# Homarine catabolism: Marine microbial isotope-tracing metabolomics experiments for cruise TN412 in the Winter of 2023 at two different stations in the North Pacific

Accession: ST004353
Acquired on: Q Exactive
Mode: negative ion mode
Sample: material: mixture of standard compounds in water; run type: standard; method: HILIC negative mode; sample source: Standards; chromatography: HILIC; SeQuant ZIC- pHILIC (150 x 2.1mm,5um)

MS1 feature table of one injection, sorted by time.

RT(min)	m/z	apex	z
0.08	87.008	4.1e5	-
0.08	72.008	3.9e5	-
0.08	140.046	3.8e5	-
0.08	114.018	3.3e5	-
0.08	100.003	3.1e5	-
0.08	87.019	1.8e5	-
0.08	112.998	1.8e5	-
0.08	63.991	1.3e5	-
0.08	125.023	1.0e5	-
0.08	112.014	8.9e4	-
0.08	62.984	8.3e4	-
0.08	103.039	7.6e4	-
0.08	164.082	4.0e4	-
0.09	101.982	8.0e4	-
0.13	137.939	2.2e5	-
0.13	115.003	1.3e5	-
0.14	138.909	9.9e4	-
0.14	283.630	3.6e4	-
0.14	212.235	3.5e4	-
0.16	118.917	5.4e4	-
0.16	238.127	4.3e4	-
0.17	184.967	1.7e5	-
0.17	114.935	8.9e4	-
0.17	246.898	6.7e4	-
0.17	377.983	5.2e4	-
0.17	244.875	5.1e4	-
0.17	174.066	4.3e4	-
0.17	134.059	3.6e4	-
0.19	80.011	4.0e5	-
0.19	91.021	1.6e5	-
0.19	272.019	7.1e4	-
0.19	124.001	3.8e4	-
0.21	612.796	1.8e5	-
0.21	272.922	7.3e4	-
0.21	484.851	3.9e4	-
0.21	109.941	3.5e4	-
0.22	81.045	3.4e5	-
0.22	171.067	2.4e5	-
0.22	147.067	2.1e5	-
0.22	93.008	1.6e5	-
0.22	96.056	1.6e5	-
0.22	96.987	1.4e5	-
0.22	146.035	9.0e4	-
0.22	184.062	7.5e4	-
0.22	225.089	6.3e4	-
0.22	156.056	5.9e4	-
0.22	158.071	5.3e4	-
0.22	210.078	4.8e4	-
0.22	188.093	4.8e4	-
0.22	203.093	4.7e4	-
0.22	311.168	4.5e4	-
0.22	401.370	4.3e4	-
0.22	122.071	4.1e4	-
0.24	120.019	3.8e4	-
0.25	440.860	2.5e5	-
0.25	140.977	1.8e5	-
0.25	579.810	6.5e4	-
0.25	314.900	6.0e4	-
0.25	61.027	5.1e4	-
0.27	367.882	2.2e5	-
0.27	312.914	7.7e4	-
0.27	95.975	4.5e4	-
0.28	61.998	9.1e4	-
0.30	145.983	1.9e5	-
0.30	117.091	7.7e4	-
0.32	268.924	2.0e5	-
0.32	506.832	1.7e5	-
0.32	824.725	8.4e4	-
0.32	685.776	6.2e4	-
0.33	632.793	5.4e4	-
0.35	312.011	6.6e4	-
0.35	110.043	5.5e4	-
0.35	108.039	5.0e4	-
0.38	144.974	1.9e5	-
0.38	229.935	4.7e4	-
0.39	347.886	3.1e5	-
0.39	718.761	8.2e4	-
0.39	61.028	5.0e4	-
0.39	123.019	3.6e4	-
0.41	171.067	1.9e5	-
0.41	546.825	9.2e4	-
0.41	160.051	6.9e4	-
0.41	148.062	4.8e4	-
0.41	185.082	4.3e4	-
0.41	183.067	4.1e4	-
0.41	112.039	3.8e4	-
0.42	81.045	4.1e5	-
0.42	133.051	2.6e5	-
0.42	61.115	1.6e5	-
0.42	160.062	7.6e4	-
0.42	128.034	4.3e4	-
0.44	206.046	1.0e5	-
0.44	156.056	5.7e4	-
0.44	146.024	5.0e4	-
0.44	401.369	4.6e4	-
0.44	171.138	4.4e4	-
0.44	156.996	3.7e4	-
0.46	61.027	7.8e4	-
0.47	665.779	6.6e4	-
0.47	401.871	4.3e4	-
